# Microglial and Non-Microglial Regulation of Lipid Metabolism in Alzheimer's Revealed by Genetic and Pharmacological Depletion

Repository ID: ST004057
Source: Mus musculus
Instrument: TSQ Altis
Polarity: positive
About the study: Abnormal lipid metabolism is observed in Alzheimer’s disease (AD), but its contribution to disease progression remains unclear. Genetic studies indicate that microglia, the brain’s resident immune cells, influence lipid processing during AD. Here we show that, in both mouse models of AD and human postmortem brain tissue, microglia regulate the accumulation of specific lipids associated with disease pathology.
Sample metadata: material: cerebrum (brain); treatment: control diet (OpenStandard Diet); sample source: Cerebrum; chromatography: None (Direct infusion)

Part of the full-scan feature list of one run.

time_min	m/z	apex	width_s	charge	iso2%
0.56	872.4	2.9e5	11	-	-
0.56	967.4	1.8e5	10	-	-
0.57	887.5	2.2e5	22	-	-
0.57	605.8	1.9e5	5	-	-
0.57	953.1	1.8e5	10	-	-
0.57	656.5	1.7e5	14	-	-
0.59	749.9	3.3e5	7	-	-
0.59	961.5	1.9e5	32	-	-
0.59	976.9	1.9e5	27	-	-
0.59	955.2	1.7e5	18	-	-
0.59	920.0	1.6e5	6	-	-
0.59	634.2	1.5e5	10	-	-
0.60	929.9	2.2e5	10	-	-
0.60	941.6	2.2e5	31	-	-
0.60	989.0	2.0e5	12	-	-
0.60	637.1	2.0e5	13	-	-
0.61	710.1	5.6e5	6	-	-
0.61	874.1	1.9e5	10	-	-
0.61	892.0	1.9e5	6	-	-
0.61	883.5	1.8e5	15	-	-
0.61	658.7	1.6e5	11	-	-
0.63	940.4	2.2e5	9	-	-
0.63	971.8	2.1e5	10	-	-
0.63	957.6	2.1e5	42	-	-
0.63	931.4	1.9e5	25	-	-
0.63	991.3	1.9e5	9	-	-
0.63	981.5	1.8e5	11	-	-
0.63	606.3	1.8e5	30	-	-
0.63	645.9	1.7e5	6	-	-
0.63	879.2	1.5e5	6	-	-
0.64	914.4	2.7e5	11	-	-
0.64	895.1	2.6e5	17	-	-
0.64	904.6	2.6e5	15	1	-
0.64	948.6	2.3e5	21	-	-
0.64	972.4	2.3e5	10	-	-
0.64	928.7	2.1e5	21	-	-
0.64	891.1	1.9e5	14	-	-
0.64	649.5	1.9e5	4	-	-
0.64	984.6	1.8e5	14	-	-
0.65	895.5	2.5e5	30	-	-
0.65	880.5	2.4e5	10	-	-
0.65	890.6	2.3e5	44	-	-
0.65	960.0	2.3e5	6	-	-
0.65	884.2	2.2e5	5	-	-
0.65	900.1	2.1e5	10	-	-
0.65	660.6	1.9e5	16	-	-
0.67	864.6	3.3e5	42	-	-
0.67	940.7	2.4e5	14	-	-
0.67	996.2	2.3e5	11	-	-
0.67	920.8	2.3e5	16	-	-
0.67	952.7	2.3e5	14	-	-
0.67	942.1	2.3e5	24	-	-
0.67	924.7	2.2e5	20	-	-
0.67	931.0	2.1e5	30	-	-
0.67	917.4	2.1e5	27	-	-
0.67	990.5	2.1e5	10	-	-
0.67	612.3	2.0e5	18	-	-
0.67	998.8	2.0e5	35	-	-
0.67	975.6	1.8e5	8	-	-
0.67	946.9	1.7e5	7	-	-
0.67	994.0	1.4e5	4	-	-
0.68	689.8	3.1e5	13	-	-
0.68	647.5	2.8e5	56	-	-
0.68	872.7	2.7e5	52	-	-
0.68	990.9	2.6e5	47	-	-
0.68	954.4	2.4e5	15	-	-
0.68	677.9	2.3e5	10	-	-
0.68	976.5	2.3e5	7	-	-
0.68	882.0	1.9e5	13	-	-
0.68	956.6	1.9e5	14	-	-
0.68	659.9	1.7e5	13	-	-
0.68	961.7	1.6e5	11	-	-
0.69	649.1	2.3e5	18	-	-
0.69	973.4	2.1e5	34	-	-
0.69	642.5	2.1e5	14	-	-
0.69	984.1	1.9e5	14	-	-
0.69	932.4	1.9e5	22	-	-
0.69	657.8	1.8e5	15	-	-
0.69	685.0	1.6e5	16	-	-
0.69	625.7	1.2e5	14	-	-
0.71	691.2	4.3e5	14	-	-
0.71	869.4	2.8e5	5	-	-
0.71	648.7	2.5e5	22	-	-
0.71	963.3	2.3e5	26	-	-
0.71	619.7	1.9e5	27	-	-
0.71	950.3	1.9e5	19	-	-
0.72	640.2	2.6e5	17	-	-
0.72	613.4	2.5e5	10	-	-
0.72	857.8	2.3e5	5	-	-
0.72	607.2	1.8e5	11	-	-
0.72	996.9	1.6e5	6	-	-
0.74	913.7	4.6e5	14	-	-
0.74	659.2	1.9e5	6	-	-
0.74	992.1	1.8e5	10	-	-
0.74	987.1	1.7e5	6	-	-
0.75	967.7	1.9e5	25	-	-
0.75	894.2	1.9e5	5	-	-
0.75	977.4	1.9e5	20	-	-
0.75	944.5	1.7e5	5	-	-
0.76	919.8	2.1e5	20	-	-
0.76	939.9	2.0e5	14	-	-
0.78	707.6	4.3e5	50	-	-
0.78	706.6	2.7e5	32	-	-
0.78	971.3	2.6e5	29	-	-
0.78	632.4	2.1e5	12	-	-
0.78	995.8	2.1e5	23	-	-
0.78	609.5	1.8e5	15	-	-
0.79	750.8	7.0e5	18	-	-
0.79	727.7	3.9e5	7	-	-
0.79	966.6	2.4e5	13	-	-
0.79	909.8	1.9e5	42	-	-
0.79	609.8	1.5e5	16	-	-
0.80	749.3	1.0e6	35	-	-
0.80	873.7	2.5e5	8	-	-
0.80	916.4	2.3e5	6	-	-
0.80	931.8	2.3e5	30	-	-
0.80	918.3	2.2e5	46	1	-
0.80	853.2	1.8e5	5	-	-
0.82	940.3	2.4e5	12	-	-
0.82	979.5	2.3e5	14	-	-
0.82	938.0	2.2e5	21	-	-
0.82	945.9	2.2e5	26	-	-
0.82	906.9	2.1e5	30	-	-
0.82	664.3	1.7e5	22	-	-
0.83	825.9	3.2e5	11	-	-
0.83	910.4	2.4e5	22	1	-
0.83	904.7	2.4e5	15	-	-
0.83	921.2	2.2e5	39	-	-
0.83	987.4	1.8e5	7	-	-
0.83	998.8	1.8e5	9	-	-
0.84	958.3	2.5e5	34	-	-
0.84	973.9	2.3e5	8	-	-
0.84	903.2	2.3e5	18	-	-
0.84	877.9	2.2e5	20	-	-
0.84	992.6	2.2e5	44	-	-
0.84	929.9	2.0e5	11	-	-
0.84	863.0	1.9e5	4	-	-
0.84	620.5	1.7e5	18	-	-
0.84	636.5	1.4e5	30	-	-
0.86	690.1	3.2e5	10	-	-
0.86	915.7	2.8e5	35	-	-
0.86	869.3	2.3e5	16	-	-
0.86	969.2	2.3e5	14	-	-
0.86	883.0	2.3e5	14	-	-
0.87	896.4	3.4e5	28	-	-
0.87	714.6	2.9e5	31	-	-
0.87	888.6	2.8e5	43	1	-
0.87	922.8	2.6e5	9	-	-
0.87	936.5	2.1e5	35	-	-
0.87	662.6	2.1e5	11	-	-
0.87	686.4	2.0e5	18	-	-
0.87	609.0	1.6e5	11	-	-
0.88	913.5	3.1e5	3	-	-
0.88	901.6	2.8e5	47	-	-
0.88	687.8	2.6e5	7	-	-
0.88	617.1	2.3e5	16	-	-
0.88	951.4	2.1e5	19	-	-
0.88	975.2	1.9e5	42	-	-
0.88	618.6	1.9e5	30	-	-
0.88	610.2	1.8e5	32	-	-
0.90	749.5	9.1e5	15	-	-
0.90	887.7	2.6e5	10	-	-
0.90	662.8	2.3e5	18	-	-
0.90	952.8	2.2e5	31	-	-
0.90	956.2	2.1e5	19	-	-
0.90	891.6	2.0e5	11	-	-
0.90	627.0	1.9e5	10	-	-
0.90	613.7	1.8e5	13	-	-
0.90	626.2	1.7e5	8	-	-
0.91	850.7	5.5e5	42	-	-
0.91	823.0	4.5e5	6	-	-
0.91	831.2	3.2e5	11	-	-
0.91	879.5	2.5e5	32	-	-
0.91	944.8	2.2e5	30	-	-
0.91	966.0	2.1e5	10	1	-
0.91	989.9	2.1e5	13	-	-
0.91	606.6	2.0e5	10	-	-
0.91	612.6	1.9e5	19	-	-
0.91	971.0	1.9e5	3	-	-
0.91	975.8	1.9e5	10	-	-
0.91	865.0	1.7e5	11	-	-
0.92	731.6	7.6e5	61	-	-
0.92	861.5	2.6e5	34	-	-
0.92	938.9	2.2e5	28	-	-
0.92	649.5	2.1e5	35	-	-
0.92	875.4	2.0e5	22	-	-
0.92	624.9	2.0e5	10	-	-
0.92	978.4	2.0e5	23	-	-
0.92	887.0	1.7e5	16	-	-
0.92	652.8	1.7e5	5	-	-
0.92	608.2	1.6e5	24	-	-
0.92	995.3	1.5e5	5	-	-
0.94	709.8	4.5e5	6	-	-
0.94	827.9	3.7e5	5	-	-
0.94	885.7	3.3e5	57	-	-
0.94	719.0	2.9e5	15	-	-
0.94	866.2	2.6e5	25	-	-
0.94	956.6	2.1e5	27	-	-
0.94	678.6	2.0e5	6	-	-
0.94	635.8	1.8e5	19	-	-
0.95	984.8	2.4e5	33	-	-
0.95	934.6	2.2e5	56	-	-
0.95	874.2	2.1e5	10	-	-
0.95	983.7	2.1e5	10	-	-
0.95	611.6	1.8e5	29	-	-
0.96	730.6	8.5e5	46	-	-
0.96	860.7	3.5e5	29	-	-
0.96	922.0	2.1e5	12	-	-
0.96	939.4	2.0e5	28	-	-
0.96	981.9	2.0e5	42	-	-
0.96	926.2	1.9e5	24	-	-
0.96	665.6	1.8e5	51	-	-
0.98	899.6	5.5e5	32	-	-
0.98	732.3	4.0e5	6	-	-
0.98	914.5	3.1e5	4	-	-
0.98	912.6	2.8e5	19	-	-
0.98	994.2	2.5e5	22	-	-
0.98	859.1	2.4e5	8	-	-
0.98	943.1	2.4e5	14	-	-
0.98	919.0	2.2e5	14	-	-
0.98	969.5	2.1e5	10	-	-
0.98	671.2	1.8e5	8	-	-
0.98	620.1	1.6e5	11	-	-
0.98	663.9	1.6e5	22	-	-
0.98	887.3	1.6e5	7	-	-
0.99	778.6	1.3e6	42	-	-
0.99	691.3	3.7e5	5	-	-
0.99	667.4	2.6e5	26	-	-
0.99	943.6	2.3e5	31	-	-
0.99	880.1	2.3e5	29	-	-
0.99	623.0	2.3e5	6	-	-
0.99	989.0	2.3e5	13	-	-
0.99	906.0	2.1e5	9	-	-
0.99	950.4	2.0e5	16	-	-
0.99	954.8	2.0e5	18	-	-
0.99	905.0	2.0e5	9	-	-
0.99	997.5	1.9e5	12	-	-
0.99	652.2	1.7e5	6	-	-
0.99	626.5	1.6e5	11	-	-
0.99	666.1	1.4e5	14	-	-
1.00	746.6	1.1e6	16	-	-
1.00	601.5	3.5e5	7	-	-
1.00	878.7	3.1e5	60	-	-
1.00	645.7	2.9e5	21	-	-
1.00	676.7	2.8e5	13	-	-
1.00	857.6	2.7e5	38	-	-
1.00	890.1	2.6e5	15	-	-
1.00	908.7	2.3e5	25	-	-
1.00	976.1	2.2e5	18	-	-
1.00	639.3	2.2e5	7	-	-
1.00	963.7	2.2e5	8	1	-
1.00	655.8	2.1e5	32	-	-
1.00	651.8	1.7e5	6	-	-
1.00	662.1	1.7e5	12	-	-
1.02	627.6	2.5e5	18	-	-
1.02	995.3	2.4e5	13	-	-
1.02	973.0	2.2e5	16	-	-
1.02	882.5	2.0e5	4	-	-
1.02	607.5	1.7e5	26	-	-
1.03	898.6	3.6e5	54	-	-
1.03	866.7	2.8e5	27	-	-
1.03	955.5	2.6e5	51	-	-
1.03	925.0	2.4e5	16	-	-
1.03	901.2	2.4e5	8	-	-
1.03	660.5	2.3e5	21	-	-
1.03	919.6	2.3e5	18	-	-
1.03	943.9	2.2e5	22	-	-
1.03	967.7	2.2e5	14	-	-
1.03	646.7	2.2e5	20	-	-
1.03	715.9	1.9e5	12	-	-
1.03	609.2	1.7e5	19	-	-
1.03	664.8	1.7e5	26	-	-
1.04	828.6	6.2e5	25	-	-
1.04	726.6	4.6e5	34	-	-
1.04	825.7	3.6e5	10	-	-
1.04	729.0	2.9e5	24	-	-
1.04	661.5	2.8e5	9	-	-
1.04	629.7	2.8e5	9	-	-
1.04	640.8	2.5e5	13	-	-
1.04	982.9	2.0e5	12	-	-
1.04	993.5	1.9e5	34	-	-
1.04	636.0	1.8e5	7	-	-
1.06	891.3	2.6e5	17	-	-
1.06	886.5	2.5e5	33	-	-
1.06	619.4	2.5e5	26	-	-
1.06	917.3	2.2e5	7	-	-
1.06	922.9	2.1e5	10	-	-
1.06	996.2	2.0e5	14	-	-
1.06	920.9	1.9e5	26	-	-
1.06	642.9	1.8e5	13	-	-
1.06	998.9	1.6e5	7	-	-
1.06	637.8	1.5e5	26	-	-
1.07	721.0	3.2e5	27	-	-
1.07	877.4	2.7e5	34	-	-
1.07	969.2	2.6e5	6	-	-
1.07	935.0	2.4e5	19	-	-
1.07	911.8	2.4e5	15	-	-
1.07	952.1	2.1e5	27	-	-
1.07	996.6	2.1e5	46	-	-
1.07	947.5	2.1e5	12	-	-
1.07	995.9	2.1e5	15	-	-
1.07	902.1	2.0e5	6	-	-
1.07	899.0	2.0e5	10	-	-
1.07	946.4	1.8e5	19	-	-
1.08	847.6	4.5e5	34	-	-
1.08	688.9	3.5e5	23	-	-
1.08	688.0	3.0e5	6	-	-
1.08	974.4	2.4e5	37	-	-
1.08	959.1	2.4e5	14	-	-
1.08	671.6	2.2e5	27	-	-
1.08	977.4	2.0e5	19	1	-
1.08	935.6	2.0e5	17	-	-
1.08	714.9	1.9e5	4	-	-
1.10	853.8	2.7e5	7	-	-
1.10	968.7	2.4e5	13	-	-
1.10	903.7	2.3e5	16	-	-
1.10	613.4	2.3e5	18	-	-
1.10	986.1	2.1e5	34	-	-
1.10	931.5	1.9e5	22	-	-
1.10	934.1	1.8e5	4	-	-
1.10	609.6	1.7e5	18	-	-
1.11	751.8	4.8e5	6	-	-
1.11	689.4	3.2e5	22	-	-
1.11	871.4	3.1e5	18	-	-
1.11	997.8	2.9e5	14	-	-
1.11	884.7	2.8e5	42	-	-
1.11	940.7	2.7e5	28	-	-
1.11	988.7	2.5e5	36	-	-
1.11	948.9	2.4e5	27	1	-
1.11	989.3	1.9e5	6	-	-
1.12	721.5	3.7e5	25	-	-
1.12	629.0	2.6e5	11	-	-
1.12	944.3	2.3e5	7	-	-
1.12	986.6	2.2e5	19	-	-
1.12	956.1	2.0e5	20	1	-
1.14	855.6	4.9e5	59	-	-
1.14	621.4	3.0e5	14	-	-
1.14	857.4	2.4e5	6	-	-
1.14	921.6	2.3e5	22	-	-
1.14	932.6	2.3e5	14	-	-
1.14	980.6	2.2e5	44	-	-
1.14	888.1	2.1e5	13	-	-
1.14	917.8	2.1e5	37	-	-
1.14	615.9	2.0e5	19	-	-
1.14	941.3	1.9e5	30	-	-
1.14	657.7	1.9e5	22	-	-
1.14	643.3	1.6e5	5	-	-
1.15	746.8	1.0e6	14	-	-
1.15	828.1	4.1e5	7	-	-
1.15	631.2	3.0e5	5	-	-
1.15	871.7	3.0e5	40	-	-
1.15	860.1	2.7e5	11	-	-
1.15	970.0	2.5e5	26	-	-
1.15	627.0	1.9e5	9	-	-
1.15	644.1	1.7e5	6	-	-
1.15	648.1	1.7e5	8	-	-
1.15	607.0	1.6e5	18	-	-
1.16	718.0	2.4e5	6	-	-
1.16	937.5	2.2e5	34	-	-
1.16	907.3	2.1e5	10	1	-
1.16	998.3	2.0e5	21	-	-
1.16	637.2	2.0e5	32	-	-
1.16	905.1	1.9e5	14	-	-
1.18	687.5	3.4e5	10	-	-
1.18	645.3	2.9e5	21	-	-
1.18	895.3	2.5e5	9	-	-
1.18	863.9	2.5e5	7	-	-
1.18	894.2	2.4e5	21	-	-
1.18	947.8	2.3e5	31	-	-
1.18	892.8	2.3e5	10	-	-
1.18	999.4	2.2e5	17	-	-
1.18	916.5	2.2e5	25	-	-
1.18	927.3	2.1e5	8	-	-
1.18	910.2	2.1e5	6	-	-
1.18	867.9	1.9e5	9	-	-
1.18	617.9	1.9e5	11	-	-
1.18	678.0	1.9e5	7	-	-
1.18	954.2	1.7e5	17	-	-
1.18	968.0	1.7e5	12	-	-
1.19	732.8	3.5e5	5	-	-
1.19	691.6	3.3e5	9	-	-
1.19	880.7	3.0e5	38	-	-
1.19	884.3	2.8e5	18	-	-
1.19	715.5	2.7e5	7	-	-
1.19	868.8	2.4e5	6	-	-
1.19	981.5	2.4e5	32	1	-
1.19	874.6	2.4e5	20	-	-
1.19	689.8	2.3e5	19	-	-
1.19	945.6	2.3e5	14	-	-
1.19	888.7	2.3e5	18	-	-
1.19	939.9	2.2e5	25	-	-
1.19	932.3	2.2e5	21	-	-
1.19	923.5	2.1e5	17	-	-
1.19	885.8	2.0e5	10	-	-
1.19	600.8	1.9e5	6	-	-
1.19	611.6	1.8e5	16	-	-
1.19	620.2	1.7e5	10	-	-
1.19	614.0	1.7e5	6	-	-
1.19	649.2	1.6e5	18	-	-
1.19	628.2	1.3e5	21	-	-
